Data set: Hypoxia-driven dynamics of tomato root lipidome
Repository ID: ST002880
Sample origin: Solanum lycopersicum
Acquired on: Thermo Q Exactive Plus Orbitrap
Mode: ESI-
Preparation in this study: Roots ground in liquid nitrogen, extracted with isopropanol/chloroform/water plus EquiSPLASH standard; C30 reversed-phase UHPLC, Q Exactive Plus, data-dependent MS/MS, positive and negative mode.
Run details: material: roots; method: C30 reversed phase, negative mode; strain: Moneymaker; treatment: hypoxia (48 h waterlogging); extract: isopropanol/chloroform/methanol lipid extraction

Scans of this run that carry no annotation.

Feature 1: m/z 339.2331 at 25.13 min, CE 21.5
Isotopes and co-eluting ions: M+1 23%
339.2331; 999 / 163.1116; 36

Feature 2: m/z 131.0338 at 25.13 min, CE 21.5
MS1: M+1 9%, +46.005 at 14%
87.0438; 999 / 113.9251; 532 / 85.0645; 384 / 131.0337; 363 / 99.9245; 313 / 64.0825; 130

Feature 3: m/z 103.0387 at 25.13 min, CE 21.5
57.0331; 999 / 59.0487; 263 / 103.0386; 241 / 100.9245; 141 / 59.0122; 85

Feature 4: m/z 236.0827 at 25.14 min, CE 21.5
178.0401; 999 / 176.0244; 721 / 174.0084; 309 / 91.9300; 244 / 236.0831; 239 / 103.9187; 195 / 219.2362; 107 / 107.9250; 95 / 87.9237; 86 / 190.9271; 85

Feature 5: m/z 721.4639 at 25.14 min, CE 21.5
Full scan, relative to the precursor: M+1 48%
279.2329; 999 / 277.2175; 743 / 413.2102; 240 / 415.2247; 165 / 152.9948; 131 / 280.2354; 80 / 278.2206; 53 / 590.3469; 51 / 219.2631; 42

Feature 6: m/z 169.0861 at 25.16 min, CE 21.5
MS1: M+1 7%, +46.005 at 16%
125.0959; 999 / 169.0862; 426 / 125.0594; 119 / 71.0489; 79 / 97.0644; 79

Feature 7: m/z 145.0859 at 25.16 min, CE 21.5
115.9194; 999 / 100.9321; 379 / 101.0594; 261 / 83.0487; 212 / 145.0859; 135 / 116.9194; 114 / 99.9243; 66 / 99.0799; 62 / 116.9273; 54 / 101.9320; 45

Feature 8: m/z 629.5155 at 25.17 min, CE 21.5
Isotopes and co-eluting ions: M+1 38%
451.4521; 999

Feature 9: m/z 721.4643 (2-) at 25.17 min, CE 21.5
279.2329; 999 / 277.2173; 829 / 413.2097; 283 / 415.2272; 261 / 280.2369; 172 / 414.2128; 105 / 278.2211; 103 / 721.4687; 88 / 1163.6936; 88 / 152.9947; 83 / 219.5123; 81 / 1164.6897; 73 / 416.2280; 69 / 591.3585; 59

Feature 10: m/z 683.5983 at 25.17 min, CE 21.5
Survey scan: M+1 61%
683.5995; 999 / 639.6057; 64 / 75.9572; 49 / 433.3656; 48 / 273.2241; 47 / 333.2437; 44 / 441.7445; 41 / 156.1901; 39 / 465.2647; 39 / 341.3204; 37

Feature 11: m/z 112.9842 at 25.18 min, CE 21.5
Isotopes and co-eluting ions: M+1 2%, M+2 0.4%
68.9943; 999 / 112.9842; 100

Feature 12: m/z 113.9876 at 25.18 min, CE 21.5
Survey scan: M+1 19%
68.9943; 999 / 69.9976; 913 / 113.9876; 182 / 97.9295; 55 / 59.0484; 45

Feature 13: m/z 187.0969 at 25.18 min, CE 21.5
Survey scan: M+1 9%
187.0968; 999 / 125.0959; 473 / 99.9240; 28 / 126.0997; 27 / 158.8920; 27 / 169.0859; 26 / 143.8978; 25 / 159.8939; 23 / 142.8970; 20 / 125.0591; 19

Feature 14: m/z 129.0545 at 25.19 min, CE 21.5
85.0278; 999 / 129.0539; 611 / 101.0234; 415 / 52.9862; 393 / 122.9968; 342

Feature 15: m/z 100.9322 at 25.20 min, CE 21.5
100.9321; 999 / 57.0331; 28

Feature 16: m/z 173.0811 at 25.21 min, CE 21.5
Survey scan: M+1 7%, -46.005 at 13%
173.0810; 999 / 111.0801; 663 / 70.0357; 200 / 70.0400; 76 / 129.0542; 46 / 59.0122; 44 / 129.0903; 37 / 127.1111; 36 / 99.9241; 34 / 135.0683; 29 / 54.0421; 28 / 115.9193; 27

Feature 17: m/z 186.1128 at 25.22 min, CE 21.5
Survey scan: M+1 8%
186.1127; 999 / 125.0959; 582 / 70.8828; 113 / 158.8918; 48 / 142.8968; 31 / 141.9042; 31 / 97.0645; 30

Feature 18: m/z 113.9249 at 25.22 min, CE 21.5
68.9943; 999 / 69.9976; 819 / 113.9249; 378 / 97.9298; 53

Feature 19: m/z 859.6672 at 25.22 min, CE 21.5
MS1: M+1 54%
70.0380; 999 / 446.6828; 110 / 618.4459; 109 / 507.0482; 109 / 112.9001; 102 / 283.2580; 100 / 124.1169; 95 / 77.9144; 95 / 295.0750; 94 / 112.0770; 91

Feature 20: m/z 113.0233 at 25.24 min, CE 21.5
68.9943; 999

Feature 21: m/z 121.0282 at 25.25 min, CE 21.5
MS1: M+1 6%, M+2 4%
121.0282; 999 / 70.3686; 170 / 94.0284; 43

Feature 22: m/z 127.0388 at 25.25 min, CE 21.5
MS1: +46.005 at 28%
83.0488; 999 / 127.0389; 929 / 64.0080; 479 / 74.0723; 476

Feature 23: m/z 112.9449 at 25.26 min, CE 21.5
68.9943; 999

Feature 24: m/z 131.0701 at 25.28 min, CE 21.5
87.0437; 999 / 131.0697; 831 / 113.9251; 672 / 70.9534; 390 / 85.0645; 357 / 99.9244; 264 / 113.0235; 168 / 116.9498; 101 / 51.0133; 99

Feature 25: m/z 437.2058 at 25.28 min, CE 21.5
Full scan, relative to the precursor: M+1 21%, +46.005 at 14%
112.9843; 999 / 68.9941; 61 / 245.0710; 49

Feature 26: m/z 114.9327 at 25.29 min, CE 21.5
114.9327; 999 / 99.9244; 570 / 68.9942; 554 / 97.9300; 122 / 72.9948; 28

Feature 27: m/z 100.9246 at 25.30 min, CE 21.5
100.9246; 999 / 71.0189; 101 / 56.9233; 16

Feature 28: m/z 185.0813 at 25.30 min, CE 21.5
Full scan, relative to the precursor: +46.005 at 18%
156.8940; 999 / 141.0911; 667 / 140.8986; 628 / 185.0815; 565 / 125.0959; 307 / 138.8897; 155 / 141.9039; 127 / 123.0801; 125 / 139.8883; 104 / 127.8883; 84 / 90.1257; 76 / 141.0540; 72

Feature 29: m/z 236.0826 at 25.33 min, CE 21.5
178.0399; 999 / 176.0244; 689 / 91.9300; 260 / 236.0827; 241 / 103.9188; 240 / 174.0089; 219 / 204.9395; 138 / 203.9411; 94 / 87.9237; 86 / 145.9298; 82 / 190.9267; 67 / 133.9768; 54 / 162.8931; 52 / 124.0661; 45

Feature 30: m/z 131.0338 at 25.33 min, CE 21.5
87.0435; 999 / 113.9248; 928 / 131.0340; 520 / 99.9245; 402 / 85.0646; 245 / 127.9523; 110
